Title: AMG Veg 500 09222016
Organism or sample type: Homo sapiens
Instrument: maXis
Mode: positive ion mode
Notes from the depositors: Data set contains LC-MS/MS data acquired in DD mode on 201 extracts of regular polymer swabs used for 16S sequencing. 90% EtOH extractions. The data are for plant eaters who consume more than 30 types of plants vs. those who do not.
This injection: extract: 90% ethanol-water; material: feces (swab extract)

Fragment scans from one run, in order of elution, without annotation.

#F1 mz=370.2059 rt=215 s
m/z;rel. int.
370.205;999
310.180;418
132.012;389
79.053;235
324.195;234
93.067;213
309.160;208
133.101;180
119.083;165
191.147;152

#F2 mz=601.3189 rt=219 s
m/z;rel. int.
601.319;999
599.269;104
599.369;27
133.087;25
599.327;24
225.183;21
79.054;20
215.128;20
413.218;20
599.405;18

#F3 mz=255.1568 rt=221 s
m/z;rel. int.
255.155;999
143.085;199
250.935;112
201.087;103
203.103;99
196.122;94
195.136;92
249.129;92
135.014;90
177.126;90

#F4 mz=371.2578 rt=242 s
m/z;rel. int.
325.251;999
371.258;707
147.117;480
353.247;305
326.256;272
145.101;250
199.148;187
335.237;140
119.085;112
213.163;110

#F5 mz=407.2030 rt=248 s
m/z;rel. int.
407.203;999
149.133;760
347.184;376
349.204;318
79.053;170
329.198;153
135.121;137
149.093;116
371.252;104
83.050;95

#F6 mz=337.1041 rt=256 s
m/z;rel. int.
337.103;999
320.260;74
277.137;66
335.225;64
241.199;49
169.161;46
217.160;46
224.218;46
81.031;45
309.115;45

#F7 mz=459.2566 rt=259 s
m/z;rel. int.
459.256;999
269.192;57
391.153;42
89.058;33
277.007;31
440.324;31
287.201;27
457.275;27
412.192;26
177.126;24

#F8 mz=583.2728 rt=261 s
m/z;rel. int.
583.271;999
581.294;695
171.137;218
523.253;114
145.101;72
201.162;65
463.230;54
521.267;53
87.043;53
159.117;48

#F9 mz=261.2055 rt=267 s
m/z;rel. int.
199.170;999
244.168;256
155.142;141
229.145;117
214.121;88
200.176;79
119.083;52
95.087;48
136.933;48
89.060;46

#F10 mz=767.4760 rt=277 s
m/z;rel. int.
767.477;999
199.167;61
764.442;44
765.368;34
765.460;33
527.261;31
765.522;26
764.538;26
200.174;21
763.524;21

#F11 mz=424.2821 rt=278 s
m/z;rel. int.
424.279;999
252.268;447
270.278;380
419.176;196
142.023;180
253.273;151
199.171;145
397.889;118
187.984;116
401.157;102

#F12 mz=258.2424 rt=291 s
m/z;rel. int.
258.243;999
230.248;360
240.233;94
231.252;47
212.240;31
96.895;23
117.066;21
113.058;17
93.071;16
90.053;16

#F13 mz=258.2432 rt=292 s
m/z;rel. int.
258.243;999
230.247;517
240.229;224
231.248;50

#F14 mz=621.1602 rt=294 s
m/z;rel. int.
621.161;999
149.024;589
193.049;384
297.241;138
619.372;96
577.130;83
133.087;73
385.088;71
618.394;68
429.118;60

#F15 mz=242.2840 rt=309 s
m/z;rel. int.
242.285;999
85.099;141
131.089;84
165.122;50
184.208;37
113.133;35
143.002;32
133.099;31
179.083;18

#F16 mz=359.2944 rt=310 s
m/z;rel. int.
359.295;999
109.101;507
135.116;448
95.085;423
81.069;317
149.132;247
123.116;231
195.138;228
323.272;202
137.130;187

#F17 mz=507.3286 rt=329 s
m/z;rel. int.
507.329;999
227.199;197
133.087;35
228.204;30
89.059;21
121.066;19
205.198;17
155.066;15
505.341;15
124.083;12

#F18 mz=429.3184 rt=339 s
m/z;rel. int.
429.318;999
165.091;110
427.269;20
134.027;14
413.307;14
427.317;13
253.200;11
109.102;8
135.110;8
102.059;6

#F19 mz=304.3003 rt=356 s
m/z;rel. int.
304.300;999
80.048;217
302.352;13
95.087;11

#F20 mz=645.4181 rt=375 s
m/z;rel. int.
645.419;999
255.231;33
171.138;26
501.302;23
172.141;15
642.473;10
502.311;7
220.037;5

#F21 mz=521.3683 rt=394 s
m/z;rel. int.
255.231;999
256.236;164
283.262;92

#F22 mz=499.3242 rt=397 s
m/z;rel. int.
499.325;999
283.264;590
284.265;101
89.058;64
261.256;40
133.086;39
144.078;32
497.357;24
377.214;24

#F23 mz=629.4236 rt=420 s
m/z;rel. int.
629.423;999
283.263;74
627.409;19
284.266;11
143.106;11
626.400;10
227.199;9
429.246;9
228.204;8
609.458;8

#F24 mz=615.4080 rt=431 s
m/z;rel. int.
615.408;999
613.430;33
311.294;28
595.479;14
283.264;13
133.086;12
284.267;10
89.058;10
569.404;9
612.508;7

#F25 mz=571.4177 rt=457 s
m/z;rel. int.
569.403;999
571.417;451

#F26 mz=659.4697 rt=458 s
m/z;rel. int.
659.470;999
657.455;504

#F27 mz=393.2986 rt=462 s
m/z;rel. int.
393.298;999
149.023;541
167.034;66
150.026;65
121.028;36

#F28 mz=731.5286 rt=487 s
m/z;rel. int.
731.528;999
729.513;594
340.330;34

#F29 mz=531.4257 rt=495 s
m/z;rel. int.
227.200;999
199.169;934
255.232;699
171.137;655
228.204;166
256.235;85
172.142;82
200.171;80

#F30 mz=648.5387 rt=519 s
m/z;rel. int.
227.200;999
648.542;186
228.204;142
283.263;71
255.233;68
171.139;64
199.170;54

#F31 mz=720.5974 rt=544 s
m/z;rel. int.
255.232;999
227.201;996
720.601;913
228.204;170
256.235;159
171.137;131
199.169;121
283.263;116
311.293;97
312.297;44

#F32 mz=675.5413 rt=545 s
m/z;rel. int.
227.201;999
255.233;992
283.264;281
199.169;264
256.235;136
228.205;125
171.138;120
311.295;105
284.264;54

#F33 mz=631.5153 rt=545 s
m/z;rel. int.
255.232;999
227.200;961
256.235;149
228.204;134

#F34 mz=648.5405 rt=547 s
m/z;rel. int.
227.200;999
255.232;943
648.539;150
256.235;136
283.262;126
228.204;125
199.168;112
264.269;42

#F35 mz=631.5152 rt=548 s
m/z;rel. int.
255.232;999
227.200;920
199.169;240
283.264;200
256.235;155
228.203;115
171.137;68
311.294;66

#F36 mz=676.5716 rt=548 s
m/z;rel. int.
255.232;999
227.201;727
676.574;519
199.170;130
228.203;120
256.236;99
283.261;88
311.295;80
171.138;66
673.478;54

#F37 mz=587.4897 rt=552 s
m/z;rel. int.
255.232;999
227.200;957
256.235;164
228.203;116
283.261;106
199.170;87

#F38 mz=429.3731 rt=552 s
m/z;rel. int.
165.091;999
429.373;892
163.110;160
166.094;130
219.140;127
205.122;126
149.094;103
191.107;96
177.090;82
164.083;75

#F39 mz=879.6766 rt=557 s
m/z;rel. int.
227.200;999
255.232;957
283.263;938
284.267;160
228.204;156
256.234;149

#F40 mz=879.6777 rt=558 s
m/z;rel. int.
227.200;999
283.263;971
255.232;606
284.267;185
228.205;126
256.236;87

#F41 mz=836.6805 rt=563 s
m/z;rel. int.
836.681;999
227.199;247
283.263;245
255.231;154
284.266;50
199.168;33
228.206;26
256.235;26
311.294;26

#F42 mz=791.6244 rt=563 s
m/z;rel. int.
227.200;999
283.263;964
255.232;697
284.267;166
228.203;143
256.235;122

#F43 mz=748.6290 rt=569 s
m/z;rel. int.
748.630;999
283.263;300
227.201;269
255.230;201
256.234;48
284.262;40
228.200;36
312.301;33
199.172;32
311.291;24

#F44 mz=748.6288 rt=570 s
m/z;rel. int.
748.629;999
227.200;226
283.263;191
255.232;140
284.266;49
228.206;38
311.296;24
256.235;13
746.621;12
309.281;11

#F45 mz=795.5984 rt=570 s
m/z;rel. int.
795.596;999
792.655;164
227.200;80
793.660;78
255.229;34
283.263;29
791.555;19
791.639;15
792.547;15
309.283;14

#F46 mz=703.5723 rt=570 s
m/z;rel. int.
227.200;999
283.263;961
255.232;558
284.268;149
228.205;134
256.237;62
199.170;61

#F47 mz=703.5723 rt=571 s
m/z;rel. int.
283.263;999
227.200;864
255.232;413
284.266;239
199.169;193
228.202;185
311.300;94
256.236;81
283.221;63
701.365;42

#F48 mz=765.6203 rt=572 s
m/z;rel. int.
765.621;999
283.264;205
227.200;134
255.231;96
256.235;39
284.268;29
311.297;23
763.514;19
569.402;14
481.349;12

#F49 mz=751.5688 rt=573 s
m/z;rel. int.
751.568;999
748.629;86
749.630;55
227.199;20
283.264;19
255.229;10
199.169;8
284.265;6
310.288;6
309.272;6

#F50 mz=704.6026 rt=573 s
m/z;rel. int.
704.601;999
283.261;345
255.233;300
227.199;215
228.205;81
311.291;50
701.482;43
322.165;39
284.262;37
256.234;32

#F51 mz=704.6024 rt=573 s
m/z;rel. int.
704.604;999
227.201;208
283.263;134
255.233;93
256.230;40
284.267;37
312.296;35
701.478;19
311.294;18
702.569;18

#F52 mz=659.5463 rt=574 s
m/z;rel. int.
227.200;999
283.264;775
255.232;645
284.264;157
256.234;111
228.203;75

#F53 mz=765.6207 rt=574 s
m/z;rel. int.
765.620;999
283.262;179
227.199;134
255.234;47
256.231;20
285.268;18
228.195;17
311.287;17
89.056;16
763.519;14

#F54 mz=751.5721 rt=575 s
m/z;rel. int.
751.572;999
748.629;144
749.638;81
283.261;58
177.052;35
748.501;33
227.198;32
748.537;31
749.534;21
747.536;20

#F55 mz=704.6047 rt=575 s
m/z;rel. int.
227.201;999
309.280;566
704.605;564
310.283;205
283.264;166
228.203;144
255.231;138
702.591;103
507.376;83
117.089;81

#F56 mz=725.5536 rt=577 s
m/z;rel. int.
725.557;999
227.198;39
221.134;36
631.453;36
97.100;29
192.101;28
470.330;28
228.202;27
723.534;27
161.127;25

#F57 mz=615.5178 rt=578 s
m/z;rel. int.
283.263;999
227.200;847
255.231;506
284.268;207
228.204;72
311.289;49
199.170;48
256.241;47

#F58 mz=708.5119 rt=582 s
m/z;rel. int.
663.451;999
495.265;992
439.206;531
664.455;363
496.267;324
607.395;278
551.324;239
383.141;196
251.047;194
440.203;140

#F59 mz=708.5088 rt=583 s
m/z;rel. int.
663.449;999
495.267;550
664.456;213
439.200;206
327.081;193
607.388;172
665.454;121
496.265;100
608.391;90
147.119;85

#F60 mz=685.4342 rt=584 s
m/z;rel. int.
685.437;999
682.533;69
369.353;58
283.258;48
299.258;48
308.262;46
665.438;46
272.180;39
311.293;39
328.086;39

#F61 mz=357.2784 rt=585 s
m/z;rel. int.
357.280;999
181.128;568
147.117;307
175.140;202
172.088;197
109.102;192
163.150;192
219.175;192
235.169;188
262.181;183

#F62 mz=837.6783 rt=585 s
m/z;rel. int.
837.677;999
312.296;44
835.585;21
836.052;18
311.289;14
833.263;11
695.586;10
679.485;10
176.137;9
748.452;9

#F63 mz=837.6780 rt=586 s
m/z;rel. int.
837.677;999
311.286;13
312.295;13
553.400;11
835.675;11
386.411;10
835.570;9
663.467;9
833.737;8
590.050;8

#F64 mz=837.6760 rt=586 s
m/z;rel. int.
837.676;999
311.295;27
312.295;22
270.135;7
322.211;7
115.107;7
199.168;7
81.065;7
546.159;7
402.148;6

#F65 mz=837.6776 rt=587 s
m/z;rel. int.
837.676;999
312.301;38
311.292;26
833.730;11
167.963;10
500.335;8
306.260;7
653.522;7
766.615;7
835.563;7

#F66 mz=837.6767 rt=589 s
m/z;rel. int.
837.677;999
283.263;99
255.229;76
311.295;35
227.200;27
284.264;19
256.234;18
312.297;12
833.735;9
109.098;7

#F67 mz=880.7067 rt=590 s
m/z;rel. int.
227.200;999
311.295;878
880.704;754
283.262;492
255.230;470
228.201;233
312.294;205
284.265;128
109.095;69
256.231;69

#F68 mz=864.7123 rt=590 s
m/z;rel. int.
864.712;999
311.293;137
255.230;129
283.265;126
227.199;100
459.216;82
417.201;70
445.203;63
860.640;55
309.275;49

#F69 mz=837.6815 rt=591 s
m/z;rel. int.
837.680;999
255.231;456
283.262;354
311.295;287
227.199;267
284.265;82
256.236;79
312.297;71
228.201;33

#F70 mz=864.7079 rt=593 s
m/z;rel. int.
864.708;999
255.231;647
309.278;589
862.702;400
861.749;208
860.759;175
311.294;153
460.227;142
310.281;112
593.269;111

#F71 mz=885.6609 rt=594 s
m/z;rel. int.
885.666;999
550.251;118
549.246;94
435.225;83
255.232;80
609.269;70
610.279;68
478.237;49
463.206;48
284.259;33

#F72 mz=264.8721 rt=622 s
m/z;rel. int.
226.892;999
198.899;627
238.890;488
214.892;423
208.885;358
180.891;228
164.898;218
220.952;172
205.123;167
216.913;167

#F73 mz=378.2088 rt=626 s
m/z;rel. int.
355.192;999
335.171;229
353.178;197
333.172;186
314.856;179
356.194;178
336.173;164
337.179;141
151.016;132
353.204;123

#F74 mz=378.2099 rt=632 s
m/z;rel. int.
355.191;999
335.170;537
353.176;264
356.191;162
337.185;140
336.167;139
344.819;134
332.871;133
246.806;117
252.080;103

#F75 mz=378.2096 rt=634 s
m/z;rel. int.
355.192;999
335.164;458
356.195;263
353.176;203
332.865;187
337.188;151
336.802;149
283.114;147
255.060;145
333.828;145

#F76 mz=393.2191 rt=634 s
m/z;rel. int.
347.189;999
365.200;377
307.134;240
370.206;188
149.021;149
138.983;147
167.019;137
327.153;120
329.175;118
387.811;112

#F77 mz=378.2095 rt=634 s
m/z;rel. int.
355.193;999
335.162;374
356.192;212
336.169;196
353.182;193
333.175;123
336.806;102
254.891;97
167.015;89
314.853;85

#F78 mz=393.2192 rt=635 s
m/z;rel. int.
347.190;999
329.177;816
327.160;757
254.887;549
348.190;430
149.021;341
179.056;331
323.124;326
280.849;317
360.435;302

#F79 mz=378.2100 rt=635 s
m/z;rel. int.
355.194;999
335.170;310
336.167;292
356.192;209
333.151;180
337.189;130
353.183;124
224.891;119
179.057;98
354.812;95

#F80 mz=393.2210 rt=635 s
m/z;rel. int.
347.186;999
329.180;412
348.189;371
365.200;253
327.161;247
307.139;224
370.206;187
325.148;182
330.184;182
348.875;174

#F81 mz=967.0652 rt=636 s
m/z;rel. int.
922.009;999
923.024;277
924.012;112
453.953;109
245.939;94
151.006;91
226.895;86
321.930;83
256.978;80
248.915;78

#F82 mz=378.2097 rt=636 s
m/z;rel. int.
355.192;999
335.165;588
356.193;258
353.199;161
337.180;136
336.802;113
241.057;86
333.154;86
351.156;83
336.166;70

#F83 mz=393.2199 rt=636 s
m/z;rel. int.
347.187;999
329.176;328
365.200;311
325.151;251
327.185;214
370.209;174
193.065;135
307.134;135
348.878;131
165.167;118

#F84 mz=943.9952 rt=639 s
m/z;rel. int.
943.996;999
282.892;141
655.098;132
873.671;127
554.688;115
816.183;115
171.859;107
873.608;104
248.895;101
776.338;101

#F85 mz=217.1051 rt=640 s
m/z;rel. int.
217.107;999
194.992;205
84.956;191
88.952;180
198.941;169
197.900;162
157.087;155
211.996;141
131.966;134
150.933;134

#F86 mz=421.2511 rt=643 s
m/z;rel. int.
355.191;999
375.218;718
357.214;672
393.226;513
356.190;468
353.175;377
398.232;309
208.883;304
337.174;254
265.088;241

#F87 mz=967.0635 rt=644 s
m/z;rel. int.
922.011;999
245.943;113
878.868;105
677.950;85
232.924;82
923.037;78
660.990;77
790.005;77
265.954;73
308.984;72

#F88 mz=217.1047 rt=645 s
m/z;rel. int.
217.107;999
192.996;185
131.971;181
157.958;155
153.913;141
112.082;118
132.953;118
205.004;118
146.997;104
151.936;104

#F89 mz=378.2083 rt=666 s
m/z;rel. int.
355.195;999
356.193;628
353.175;405
335.165;358
337.185;308
354.186;261
182.014;236
354.887;232
242.076;228
237.892;194

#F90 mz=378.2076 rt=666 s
m/z;rel. int.
355.191;999
335.166;374
353.175;299
255.072;196
356.191;176
229.064;161
336.178;161
354.182;143
329.059;120
267.192;118

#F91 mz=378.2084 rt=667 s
m/z;rel. int.
355.191;999
356.194;236
335.166;149
337.184;113
333.171;112
353.191;112
353.178;102
269.082;87
359.252;82
179.050;81

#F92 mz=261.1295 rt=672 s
m/z;rel. int.
214.929;999
190.971;640
108.962;506
186.897;480
219.948;480
184.986;453
117.962;426
179.227;400
196.914;360
139.073;147

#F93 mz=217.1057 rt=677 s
m/z;rel. int.
217.104;999
113.961;184
142.037;184
95.089;166
204.012;151
107.950;136
122.102;129
192.881;129
152.963;122
199.167;118

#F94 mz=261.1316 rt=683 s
m/z;rel. int.
261.131;999
161.132;112
97.065;104
226.896;104
237.126;101
167.146;99
184.987;93
163.147;90
259.128;90
144.104;82

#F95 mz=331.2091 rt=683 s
m/z;rel. int.
331.209;999
107.131;141
183.108;127
134.080;119
257.159;113
84.062;110
129.051;110
259.027;110
322.865;108
109.107;105

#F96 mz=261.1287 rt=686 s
m/z;rel. int.
179.994;999
243.108;836
190.120;763
168.928;745
231.003;727
177.166;636
186.930;581
243.068;545
116.004;491
105.037;472

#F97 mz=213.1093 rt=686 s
m/z;rel. int.
213.110;999
149.939;520
165.953;161
168.986;152
129.975;148
95.083;140
100.970;140
169.983;140
148.998;127
176.118;127

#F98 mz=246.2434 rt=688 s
m/z;rel. int.
125.093;999
206.143;924
227.186;905
172.094;791
174.002;679
106.086;660
149.000;641
173.007;565
235.958;565
83.059;547

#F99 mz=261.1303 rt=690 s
m/z;rel. int.
261.128;999
164.984;134
195.959;101
142.976;98
79.052;95
175.154;95
173.019;92
212.088;92
243.159;74
182.006;65

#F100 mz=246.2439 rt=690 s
m/z;rel. int.
246.241;999
124.087;303
115.053;214
202.067;161
85.100;143
139.124;143
